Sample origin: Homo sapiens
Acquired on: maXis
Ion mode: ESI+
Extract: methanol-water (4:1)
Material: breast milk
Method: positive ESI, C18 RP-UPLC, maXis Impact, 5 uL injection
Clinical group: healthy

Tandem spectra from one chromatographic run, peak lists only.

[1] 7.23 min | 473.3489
# m/z (Th) | Abund
112.0274 | 9
121.0388 | 3
131.0009 | 17
149.0127 | 10
167.0224 | 21
175.0243 | 3
198.1199 | 6
211.2066 | 6
217.1264 | 30
223.0500 | 61
226.1321 | 5
229.2181 | 4
267.1624 | 18
285.1728 | 22
285.2451 | 9
286.1797 | 4
303.1844 | 100
304.1879 | 17
321.1961 | 15
322.2242 | 41
322.7272 | 21
331.2388 | 6
341.1981 | 3
359.2122 | 48
360.2140 | 11
363.1891 | 3
377.2185 | 31
378.2226 | 13

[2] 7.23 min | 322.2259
# m/z (Th) | Abund
90.0126 | 4
95.0479 | 3
95.0872 | 7
103.0224 | 3
116.9875 | 3
119.0037 | 4
131.0015 | 9
149.0119 | 22
151.1484 | 5
153.0183 | 5
167.0240 | 26
185.0365 | 4
223.0550 | 8
225.0495 | 4
231.0867 | 3
267.1631 | 17
268.1706 | 8
283.1725 | 3
285.1756 | 29
286.1839 | 3
286.2450 | 4
303.1842 | 100
304.1874 | 18

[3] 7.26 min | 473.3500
# m/z (Th) | Abund
95.0865 | 8
111.0184 | 8
131.0010 | 22
137.1291 | 7
149.0117 | 28
167.0215 | 48
193.1939 | 12
217.1274 | 65
218.1286 | 8
223.0492 | 75
223.2003 | 8
226.1374 | 12
251.0435 | 14
267.1636 | 26
285.1718 | 44
285.2409 | 10
286.1751 | 9
303.1842 | 100
304.1894 | 14
305.1576 | 10
314.1791 | 7
321.1974 | 28
322.2249 | 22
359.2116 | 50
360.2209 | 20
377.2184 | 19
378.2230 | 18
473.3459 | 47

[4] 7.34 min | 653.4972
# m/z (Th) | Abund
128.9576 | 5
179.1755 | 6
229.0139 | 4
269.0618 | 4
285.2619 | 4
294.2020 | 4
303.1834 | 5
307.1884 | 6
311.1897 | 7
315.1698 | 12
317.1798 | 5
323.2479 | 5
325.2349 | 100
326.2392 | 25
327.2268 | 4
327.2520 | 4
333.1855 | 9
335.2274 | 6
335.7352 | 4
346.1588 | 4
351.2522 | 87
351.3498 | 4
352.2514 | 11
356.1889 | 5
374.0724 | 4
383.2010 | 4
476.3408 | 4
539.9886 | 4

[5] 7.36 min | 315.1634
# m/z (Th) | Abund
123.0110 | 9
128.0632 | 9
131.0616 | 8
148.9893 | 7
149.0604 | 8
169.0130 | 7
173.0581 | 11
175.0799 | 7
178.0125 | 7
197.0472 | 8
198.0525 | 7
213.0764 | 11
215.0693 | 8
216.0721 | 7
219.0655 | 15
221.0641 | 9
228.0717 | 14
243.1023 | 9
244.0929 | 11
249.0837 | 11
252.1041 | 9
255.0848 | 7
271.1314 | 11
275.1611 | 10
279.1240 | 8
294.1852 | 8
303.1642 | 8
315.1638 | 100

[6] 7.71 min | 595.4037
# m/z (Th) | Abund
317.1788 | 71
318.1856 | 11
335.1896 | 100
336.1922 | 17
337.1892 | 3
353.1988 | 3

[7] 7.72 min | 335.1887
# m/z (Th) | Abund
109.1017 | 6
112.9953 | 7
131.0001 | 6
140.9835 | 28
150.0594 | 14
153.0198 | 9
154.9815 | 6
156.9586 | 8
160.9775 | 8
164.9941 | 8
166.9942 | 7
170.9973 | 9
172.9724 | 6
175.0057 | 7
175.0265 | 10
181.0165 | 10
182.9854 | 8
186.9866 | 24
191.0022 | 19
193.0352 | 8
199.0033 | 9
215.0544 | 6
225.0176 | 9
283.1227 | 9
317.1798 | 96
318.1831 | 27
331.1447 | 9
335.1903 | 100

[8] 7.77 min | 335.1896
# m/z (Th) | Abund
94.9818 | 6
110.9763 | 10
131.0024 | 22
140.9904 | 10
143.0012 | 15
152.9885 | 7
155.9859 | 10
157.0156 | 8
164.0128 | 8
165.0072 | 9
166.9971 | 13
170.9961 | 12
174.9906 | 8
176.9857 | 8
177.0171 | 14
178.9798 | 13
181.0123 | 11
185.0119 | 9
189.0095 | 9
203.0144 | 11
239.0490 | 6
295.0941 | 6
317.1811 | 64
318.1833 | 13
319.1854 | 13
331.1352 | 9
333.1594 | 13
335.1884 | 100

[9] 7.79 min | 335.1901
# m/z (Th) | Abund
97.9698 | 8
128.9836 | 11
130.9975 | 8
137.9765 | 12
141.0034 | 11
142.9811 | 9
144.9944 | 11
149.0065 | 10
151.0073 | 8
153.9929 | 11
156.9791 | 10
157.0190 | 9
167.0007 | 17
169.0141 | 14
171.0303 | 9
174.9920 | 10
178.9944 | 9
189.0069 | 30
191.0034 | 8
205.0160 | 11
213.0166 | 8
231.0846 | 10
249.0408 | 10
255.0846 | 14
297.1414 | 10
317.1772 | 85
318.1770 | 11
335.1881 | 100

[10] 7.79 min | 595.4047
# m/z (Th) | Abund
273.1045 | 4
301.2014 | 4
317.1786 | 76
318.1814 | 4
335.1909 | 100
336.1896 | 15
347.1875 | 3
577.5017 | 4

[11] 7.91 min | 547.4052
# m/z (Th) | Abund
293.1822 | 23
294.1851 | 4
311.1901 | 100
312.1932 | 9
329.2012 | 72
330.2037 | 10
331.2154 | 4

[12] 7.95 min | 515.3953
# m/z (Th) | Abund
95.0874 | 6
112.0279 | 6
131.0019 | 15
149.0131 | 20
167.0267 | 12
185.0302 | 8
204.2538 | 5
223.0493 | 58
224.0455 | 9
231.1428 | 60
232.1584 | 6
240.1452 | 7
295.1934 | 28
296.1978 | 8
313.2061 | 34
313.2843 | 9
331.2152 | 100
332.2275 | 11
333.2234 | 8
349.2263 | 19
350.2595 | 55
350.7558 | 9
359.2612 | 7
367.1924 | 5
369.2294 | 6
387.2460 | 32
388.2461 | 16
405.2561 | 24

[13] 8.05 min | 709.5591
# m/z (Th) | Abund
184.0734 | 24
185.0823 | 3
313.2791 | 4
343.1926 | 6
351.2228 | 3
353.2655 | 100
354.2710 | 20
361.1969 | 4
365.1076 | 3
379.2823 | 64
380.2823 | 10

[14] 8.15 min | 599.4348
# m/z (Th) | Abund
319.1937 | 20
320.1990 | 5
337.2053 | 100
338.2030 | 14
339.2114 | 5
355.2162 | 19
356.2243 | 6

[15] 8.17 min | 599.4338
# m/z (Th) | Abund
319.1950 | 21
320.2014 | 6
321.2303 | 5
337.2059 | 100
338.2100 | 18
355.2170 | 24
356.2246 | 4

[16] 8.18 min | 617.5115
# m/z (Th) | Abund
170.9945 | 12
181.0542 | 8
189.0129 | 9
237.1151 | 7
239.0546 | 9
240.0562 | 8
313.2752 | 9
329.0904 | 9
333.1591 | 10
334.1698 | 26
335.1679 | 85
336.1658 | 16
337.1685 | 49
337.2144 | 8
338.1665 | 11
339.1650 | 21
339.2895 | 13
352.1798 | 18
353.1774 | 7
354.1847 | 10
357.2344 | 7
358.2382 | 7
433.9784 | 7
455.9862 | 9
477.9962 | 10
540.0114 | 15
558.0097 | 8
617.5095 | 100

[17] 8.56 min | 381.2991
# m/z (Th) | Abund
131.0001 | 47
132.9963 | 19
140.9848 | 16
142.9998 | 33
144.9955 | 17
149.0111 | 33
153.0209 | 23
157.0133 | 21
161.0129 | 21
167.0381 | 31
169.0278 | 19
170.9971 | 62
171.0342 | 15
172.9921 | 23
174.9920 | 66
176.9865 | 18
181.0527 | 33
182.9915 | 16
183.0449 | 14
185.0121 | 85
187.0093 | 16
189.0060 | 100
191.0005 | 19
195.0717 | 25
199.0243 | 47
201.0160 | 17
203.0239 | 42
205.0167 | 16

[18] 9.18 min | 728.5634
# m/z (Th) | Abund
125.0006 | 4
184.0737 | 100
185.0794 | 4
337.2758 | 12
339.2846 | 3

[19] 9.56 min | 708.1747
# m/z (Th) | Abund
117.1031 | 8
184.0733 | 100
185.0826 | 11
225.0651 | 5
226.0650 | 7
233.2069 | 9
248.2068 | 6
267.0118 | 5
271.0120 | 5
285.0139 | 6
288.0076 | 13
291.2325 | 5
299.0607 | 8
300.0591 | 8
301.0579 | 22
355.0870 | 4
356.0720 | 7
357.0745 | 15
358.0703 | 9
359.0327 | 9
361.0250 | 11
363.0298 | 6
363.0545 | 7
372.0963 | 9
430.2700 | 6
432.0907 | 6
706.4723 | 10
708.1760 | 21

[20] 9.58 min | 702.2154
# m/z (Th) | Abund
167.0549 | 6
184.0753 | 100
223.0644 | 17
225.0465 | 16
267.0094 | 7
268.9925 | 5
281.0532 | 15
285.0123 | 22
299.0622 | 37
300.0647 | 15
301.0661 | 5
339.2945 | 6
341.0128 | 10
342.9969 | 6
355.0712 | 59
356.0711 | 25
357.0641 | 15
359.0328 | 24
360.0344 | 14
361.0285 | 7
371.1080 | 13
372.1093 | 6
373.0785 | 11
429.1011 | 8
430.0919 | 8
445.1206 | 9
698.9501 | 8
699.4530 | 6

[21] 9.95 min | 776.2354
# m/z (Th) | Abund
167.0556 | 12
168.0575 | 7
223.0634 | 44
224.0634 | 10
225.0448 | 13
267.0021 | 7
281.0498 | 14
282.0491 | 7
285.0060 | 19
297.0872 | 11
298.0796 | 6
299.0632 | 53
300.0624 | 14
301.0646 | 9
303.0194 | 15
341.0149 | 11
355.0707 | 100
356.0674 | 36
357.0746 | 10
358.0691 | 9
359.0281 | 49
360.0326 | 14
371.1017 | 42
373.0888 | 10
415.0442 | 7
429.0890 | 24
430.0901 | 11
446.1099 | 6

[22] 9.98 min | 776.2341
# m/z (Th) | Abund
149.0520 | 6
187.1095 | 6
223.0639 | 56
224.0669 | 15
225.0429 | 7
268.9752 | 7
281.0529 | 11
283.0628 | 7
285.0080 | 23
297.0833 | 7
299.0606 | 64
300.0604 | 22
301.0680 | 6
303.0287 | 6
355.0715 | 100
356.0686 | 29
357.0689 | 9
358.0699 | 9
359.0288 | 43
360.0341 | 17
371.0969 | 26
372.1031 | 16
373.0932 | 15
429.0877 | 17
430.0913 | 13
445.1232 | 11
475.2892 | 6
504.1198 | 7

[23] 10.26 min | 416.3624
# m/z (Th) | Abund
135.0818 | 5
150.0694 | 36
150.9718 | 5
151.0756 | 100
152.0848 | 19
154.0840 | 8
177.0908 | 30
191.1072 | 27
192.1125 | 6
223.9012 | 6
263.0706 | 6
306.1048 | 5
387.3220 | 4
416.3666 | 27

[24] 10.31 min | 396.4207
# m/z (Th) | Abund
86.0983 | 6
95.0831 | 5
130.9980 | 7
142.9843 | 7
171.0010 | 6
172.1738 | 6
173.0118 | 5
179.9617 | 6
186.0236 | 7
186.1813 | 5
200.2082 | 5
203.0326 | 5
204.1449 | 5
207.0285 | 7
217.0372 | 6
275.1146 | 5
282.2697 | 5
323.2511 | 6
323.3014 | 7
394.3477 | 14
396.4225 | 100

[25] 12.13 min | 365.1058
# m/z (Th) | Abund
154.0967 | 5
174.9915 | 5
184.0761 | 7
184.8933 | 3
185.8885 | 6
186.8841 | 7
198.8551 | 5
200.8565 | 6
201.8561 | 4
203.0396 | 4
218.8673 | 17
219.8644 | 3
222.1008 | 4
228.0803 | 4
230.8707 | 5
231.0110 | 4
236.8857 | 4
253.8773 | 4
258.8634 | 18
264.2704 | 4
278.1201 | 4
347.0909 | 5
365.1034 | 100
